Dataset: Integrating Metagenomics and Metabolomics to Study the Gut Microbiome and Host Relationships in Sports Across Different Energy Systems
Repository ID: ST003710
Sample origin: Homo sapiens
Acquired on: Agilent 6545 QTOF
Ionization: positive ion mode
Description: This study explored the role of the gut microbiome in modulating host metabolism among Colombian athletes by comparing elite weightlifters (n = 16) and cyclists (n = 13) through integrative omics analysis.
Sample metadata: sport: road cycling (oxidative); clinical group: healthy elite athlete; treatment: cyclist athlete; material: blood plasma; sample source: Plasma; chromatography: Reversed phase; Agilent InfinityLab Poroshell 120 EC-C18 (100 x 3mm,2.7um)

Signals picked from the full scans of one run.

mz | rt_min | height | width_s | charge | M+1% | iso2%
105.070 | 3.59 | 1.1e3 | 6 | - | - | -
112.099 | 3.62 | 1.8e3 | 5 | - | - | -
100.956 | 3.62 | 1.1e3 | 11 | - | - | -
649.102 | 3.62 | 1.1e3 | 8 | - | - | -
128.951 | 3.64 | 1.1e3 | 12 | - | - | -
371.228 | 3.66 | 2.7e3 | 6 | - | - | -
388.255 | 3.66 | 1.3e3 | 6 | - | - | -
685.391 | 3.69 | 1.1e3 | 7 | - | - | -
93.070 | 3.74 | 1.2e3 | 6 | - | - | -
102.055 | 3.75 | 1.4e3 | 6 | - | - | -
194.974 | 3.80 | 2.4e3 | 4 | - | - | -
173.107 | 3.80 | 1.7e3 | 18 | - | - | -
201.160 | 3.80 | 1.5e3 | 8 | - | - | -
197.039 | 3.80 | 1.4e3 | 4 | - | - | -
133.066 | 3.80 | 1.3e3 | 6 | - | - | -
346.010 | 3.82 | 2.4e3 | 10 | - | - | -
599.391 | 3.82 | 2.2e3 | 6 | 1 | 37 | -
116.975 | 3.82 | 1.3e3 | 11 | - | - | -
72.986 | 3.84 | 1.4e3 | 4 | - | - | -
98.984 | 3.87 | 1.1e3 | 27 | - | - | -
432.280 | 3.90 | 3.5e3 | 4 | - | - | -
415.255 | 3.90 | 2.4e3 | 5 | - | - | -
97.952 | 3.92 | 1.6e3 | 5 | - | - | -
212.119 | 3.94 | 7.0e3 | 4 | - | - | -
119.060 | 3.94 | 2.2e3 | 3 | - | - | -
77.941 | 3.94 | 1.2e3 | 14 | - | - | -
101.941 | 3.97 | 1.2e3 | 8 | - | - | -
102.947 | 4.02 | 1.5e3 | 9 | - | - | -
130.065 | 4.08 | 1.5e3 | 4 | - | - | -
476.307 | 4.13 | 5.7e3 | 4 | 1 | 17 | -
459.278 | 4.13 | 1.5e3 | 4 | - | - | -
243.007 | 4.13 | 1.3e3 | 24 | - | - | -
100.957 | 4.18 | 1.2e3 | 21 | - | - | -
699.407 | 4.20 | 2.8e3 | 7 | 1 | 37 | -
123.117 | 4.23 | 1.1e3 | 3 | - | - | -
222.032 | 4.27 | 6.2e3 | 4 | - | - | -
281.105 | 4.27 | 3.3e3 | 4 | - | - | -
180.021 | 4.27 | 3.0e3 | 4 | - | - | -
143.073 | 4.27 | 1.2e3 | 3 | - | - | -
93.984 | 4.28 | 2.0e3 | 25 | - | - | -
117.056 | 4.28 | 1.7e3 | 5 | - | - | -
347.015 | 4.28 | 1.4e3 | 5 | - | - | -
520.334 | 4.33 | 4.4e3 | 4 | 1 | 32 | -
165.054 | 4.33 | 1.5e3 | 10 | - | - | -
67.999 | 4.33 | 1.4e3 | 18 | - | - | -
959.964 | 4.40 | 1.3e3 | 23 | - | - | -
120.081 | 4.41 | 1.2e3 | 11 | - | - | -
116.973 | 4.45 | 1.1e3 | 8 | - | - | -
260.186 | 4.46 | 5.0e3 | 3 | - | - | -
564.359 | 4.50 | 4.7e3 | 3 | - | - | -
85.945 | 4.50 | 2.1e3 | 22 | - | - | -
109.101 | 4.51 | 6.3e3 | 4 | - | - | -
73.938 | 4.53 | 1.5e3 | 10 | - | - | -
118.097 | 4.55 | 1.2e3 | 31 | - | - | -
460.276 | 4.56 | 1.5e3 | 6 | - | - | -
91.955 | 4.56 | 1.0e3 | 23 | - | - | -
130.065 | 4.61 | 6.5e3 | 5 | - | - | -
77.039 | 4.61 | 1.8e3 | 7 | - | - | -
160.075 | 4.61 | 1.7e3 | 5 | - | - | -
246.863 | 4.65 | 1.5e3 | 8 | - | - | -
90.903 | 4.65 | 1.3e3 | 10 | - | - | -
99.958 | 4.66 | 1.6e3 | 54 | - | - | -
566.428 | 4.68 | 6.1e3 | 5 | 1 | 50 | -
55.935 | 4.68 | 2.4e3 | 41 | - | - | -
193.086 | 4.71 | 4.3e3 | 3 | - | - | -
165.055 | 4.71 | 1.5e3 | 9 | - | - | -
304.212 | 4.73 | 5.0e3 | 3 | - | - | -
239.092 | 4.73 | 4.7e3 | 4 | - | - | -
179.070 | 4.73 | 4.1e3 | 4 | - | - | -
97.953 | 4.73 | 1.4e3 | 11 | - | - | -
353.267 | 4.74 | 1.2e3 | 11 | - | - | -
504.302 | 4.76 | 1.8e3 | 3 | - | - | -
105.070 | 4.76 | 1.1e3 | 14 | - | - | -
102.013 | 4.76 | 1.1e3 | 13 | - | - | -
99.958 | 4.79 | 1.6e3 | 117 | - | - | -
151.024 | 4.79 | 1.2e3 | 5 | - | - | -
149.045 | 4.81 | 2.7e3 | 5 | - | - | -
400.218 | 4.88 | 1.4e3 | 4 | - | - | -
70.942 | 4.89 | 2.5e3 | 9 | - | - | -
97.008 | 4.89 | 1.5e3 | 26 | - | - | -
135.044 | 4.91 | 5.1e3 | 82 | 1 | 14 | -
548.329 | 4.94 | 2.7e3 | 3 | 1 | 19 | -
107.086 | 4.96 | 1.5e3 | 9 | - | - | -
112.100 | 4.98 | 1.7e3 | 8 | - | - | -
156.975 | 4.98 | 1.3e3 | 13 | - | - | -
103.054 | 4.98 | 1.2e3 | 17 | - | - | -
195.102 | 4.98 | 1.1e3 | 11 | - | - | -
72.946 | 4.99 | 2.3e3 | 301 | - | - | -
381.297 | 4.99 | 1.1e3 | 7 | - | - | -
679.512 | 5.01 | 3.6e3 | 4 | - | - | -
76.943 | 5.01 | 1.3e3 | 9 | - | - | -
114.091 | 5.01 | 1.0e3 | 9 | - | - | -
117.935 | 5.03 | 1.9e3 | 17 | - | - | -
592.353 | 5.11 | 1.9e3 | 4 | - | - | -
444.244 | 5.14 | 2.5e3 | 4 | 1 | 45 | -
121.072 | 5.16 | 1.3e3 | 41 | - | - | -
174.186 | 5.16 | 1.0e3 | 6 | - | - | -
90.903 | 5.22 | 1.1e3 | 16 | - | - | -
116.975 | 5.26 | 1.2e3 | 22 | - | - | -
98.995 | 5.29 | 2.4e3 | 14 | - | - | -
